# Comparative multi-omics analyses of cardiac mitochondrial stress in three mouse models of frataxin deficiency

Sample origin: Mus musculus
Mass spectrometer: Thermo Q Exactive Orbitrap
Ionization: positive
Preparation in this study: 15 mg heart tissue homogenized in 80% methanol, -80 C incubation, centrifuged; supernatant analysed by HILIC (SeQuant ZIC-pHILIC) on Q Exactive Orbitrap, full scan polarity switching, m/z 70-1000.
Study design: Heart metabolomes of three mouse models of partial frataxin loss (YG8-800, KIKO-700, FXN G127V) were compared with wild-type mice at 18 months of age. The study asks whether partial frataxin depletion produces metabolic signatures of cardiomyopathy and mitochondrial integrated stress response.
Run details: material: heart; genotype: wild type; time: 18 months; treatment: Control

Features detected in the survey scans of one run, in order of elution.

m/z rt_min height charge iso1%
172.116 5.44 4.6e4 - -
177.088 5.46 6.4e4 - -
180.101 5.46 5.5e4 1 19
160.062 5.49 6.1e4 - -
115.086 5.49 4.4e4 - -
266.195 5.49 3.2e4 - -
224.164 5.51 1.4e5 1 16
144.927 5.51 8.0e4 - -
119.035 5.51 5.3e4 - -
112.050 5.51 3.9e4 - -
153.090 5.51 2.6e4 - -
158.043 5.53 4.9e4 - -
136.066 5.55 7.8e4 - -
136.069 5.57 3.6e4 - -
113.071 5.60 1.2e5 - -
130.122 5.60 1.1e5 1 10
97.039 5.62 1.5e5 - -
196.097 5.62 6.1e4 - -
300.191 5.62 4.2e4 - -
166.086 5.62 3.3e4 - -
275.110 5.64 8.9e4 - -
220.064 5.64 4.1e4 - -
270.154 5.66 8.1e4 - -
253.128 5.66 5.4e4 - -
175.144 5.71 2.9e5 1 9
114.061 5.71 1.7e5 - -
196.064 5.71 9.9e4 - -
326.207 5.71 8.6e4 - -
126.066 5.71 4.9e4 - -
114.059 5.71 2.8e4 - -
203.139 5.73 4.3e4 - -
196.004 5.73 3.2e4 - -
115.063 5.75 3.9e5 1 5
274.164 5.75 4.3e4 - -
325.153 5.75 2.9e4 - -
152.022 5.77 3.0e5 1 5
177.074 5.77 1.7e5 - -
228.122 5.77 8.1e4 - -
86.071 5.77 6.6e4 - -
158.030 5.77 6.2e4 - -
265.080 5.77 2.6e4 - -
114.062 5.79 1.8e5 1 6
233.149 5.79 5.3e4 - -
221.025 5.79 3.6e4 - -
114.080 5.79 2.8e4 - -
188.128 5.79 2.7e4 - -
170.096 5.82 5.0e4 - -
170.117 5.82 3.2e4 - -
192.102 5.82 3.2e4 - -
166.072 5.84 8.8e4 - -
144.065 5.86 5.0e4 - -
146.111 5.86 4.0e4 - -
146.122 5.86 2.9e4 - -
102.128 5.88 1.7e5 1 7
88.076 5.88 1.4e5 - -
210.133 5.91 2.8e5 1 9
190.045 5.91 4.3e4 - -
222.005 5.91 3.2e4 - -
230.139 5.93 3.4e5 1 13
172.169 5.93 4.3e4 - -
270.169 5.95 1.6e5 - -
218.130 5.95 9.0e4 - -
87.044 5.95 5.1e4 - -
120.102 5.95 4.8e4 - -
366.213 5.95 3.1e4 - -
147.115 5.95 2.6e4 - -
212.074 5.97 6.4e4 - -
146.123 5.97 3.9e4 - -
240.120 6.00 9.7e4 - -
150.091 6.00 7.5e4 - -
219.136 6.00 4.9e4 - -
159.065 6.00 4.0e4 - -
144.102 6.00 3.8e4 - -
83.063 6.00 2.8e4 - -
85.028 6.00 2.7e4 - -
290.098 6.00 2.6e4 - -
431.051 6.02 3.7e4 1 34
390.075 6.02 2.9e4 - -
105.042 6.04 3.0e5 - -
138.055 6.04 1.2e5 1 9
127.123 6.04 1.2e5 - -
325.017 6.04 7.9e4 - -
275.075 6.04 5.5e4 - -
374.017 6.04 4.1e4 - -
215.139 6.04 3.7e4 - -
226.082 6.04 3.3e4 - -
248.064 6.04 3.0e4 - -
148.097 6.04 2.7e4 - -
196.108 6.04 2.5e4 - -
371.043 6.04 2.5e4 - -
158.117 6.06 1.2e5 - -
327.067 6.06 6.2e4 1 25
368.093 6.06 3.8e4 - -
305.014 6.06 3.3e4 - -
250.051 6.08 8.0e4 - -
311.022 6.08 6.8e4 - -
189.123 6.08 5.6e4 - -
555.091 6.08 3.8e4 - -
346.999 6.08 3.7e4 - -
357.212 6.08 3.6e4 - -
105.042 6.10 4.0e5 - -
116.107 6.10 2.5e5 1 9
289.040 6.10 2.5e5 1 14
72.080 6.10 9.3e4 - -
102.055 6.10 6.5e4 - -
235.080 6.10 4.9e4 - -
229.173 6.12 1.9e5 - -
230.167 6.12 5.4e4 - -
263.136 6.12 3.2e4 - -
242.151 6.12 3.0e4 - -
312.191 6.12 2.7e4 - -
229.997 6.12 2.5e4 - -
70.065 6.14 1.2e5 - -
129.102 6.14 5.4e4 - -
536.165 6.14 3.7e4 - -
216.071 6.14 3.3e4 - -
121.039 6.14 2.8e4 - -
197.027 6.14 2.8e4 - -
162.076 6.14 2.6e4 - -
402.211 6.17 1.8e5 1 23
72.080 6.17 1.3e5 - -
142.086 6.17 1.3e5 - -
206.027 6.17 9.2e4 - -
219.071 6.17 7.4e4 - -
241.053 6.17 5.5e4 - -
316.186 6.17 4.8e4 - -
267.110 6.19 1.2e5 - -
175.045 6.19 6.5e4 - -
233.113 6.19 6.0e4 - -
241.227 6.19 5.4e4 - -
114.055 6.19 5.2e4 - -
257.980 6.19 4.1e4 - -
139.050 6.21 1.6e5 - -
70.065 6.21 1.3e5 - -
134.060 6.21 7.7e4 - -
121.039 6.21 6.0e4 - -
125.083 6.21 5.2e4 - -
286.175 6.21 5.2e4 - -
316.080 6.21 4.5e4 - -
316.067 6.21 3.7e4 - -
134.071 6.21 2.8e4 - -
287.206 6.21 2.5e4 - -
139.098 6.23 2.0e5 - -
318.190 6.23 1.9e5 1 18
166.122 6.23 1.7e5 - -
329.006 6.23 5.5e4 - -
70.063 6.23 3.5e4 - -
249.001 6.23 2.5e4 - -
247.004 6.25 1.3e5 - -
83.063 6.25 3.7e4 - -
434.195 6.25 3.0e4 - -
175.001 6.29 4.6e5 - -
120.102 6.29 1.6e5 - -
225.033 6.29 8.9e4 - -
276.180 6.31 1.3e5 1 14
604.325 6.31 4.8e4 1 35
137.039 6.31 3.9e4 - -
210.149 6.34 1.4e5 1 14
178.072 6.34 3.9e4 - -
219.133 6.34 3.7e4 - -
131.118 6.34 3.2e4 - -
225.083 6.36 1.1e5 1 9
244.089 6.36 9.3e4 - -
192.105 6.36 8.9e4 - -
204.123 6.36 8.4e4 - -
343.197 6.36 3.6e4 - -
121.072 6.36 2.7e4 - -
181.009 6.38 4.2e5 1 5
202.991 6.38 1.5e5 1 8
138.043 6.38 1.2e5 - -
196.983 6.38 5.0e4 - -
273.084 6.38 4.4e4 - -
231.084 6.38 4.2e4 - -
222.036 6.38 4.0e4 - -
311.040 6.38 3.6e4 - -
260.062 6.38 3.5e4 - -
241.061 6.38 3.1e4 - -
323.020 6.38 2.6e4 - -
203.062 6.40 2.6e5 1 13
184.056 6.40 2.3e5 1 12
195.099 6.40 1.6e5 1 9
279.068 6.40 6.6e4 - -
160.025 6.40 6.0e4 - -
122.554 6.40 4.6e4 - -
209.102 6.40 3.2e4 - -
154.072 6.40 3.2e4 - -
74.096 6.42 2.1e5 1 7
102.066 6.45 9.4e4 - -
164.107 6.47 5.5e4 - -
178.086 6.49 1.1e5 - -
125.071 6.51 2.1e5 - -
168.065 6.51 2.8e4 - -
182.081 6.54 3.3e5 1 10
112.050 6.56 2.5e5 1 5
228.098 6.56 7.3e4 - -
277.103 6.56 3.5e4 - -
186.995 6.56 2.8e4 - -
107.967 6.58 8.0e4 - -
189.123 6.58 3.9e4 - -
206.027 6.60 8.4e4 - -
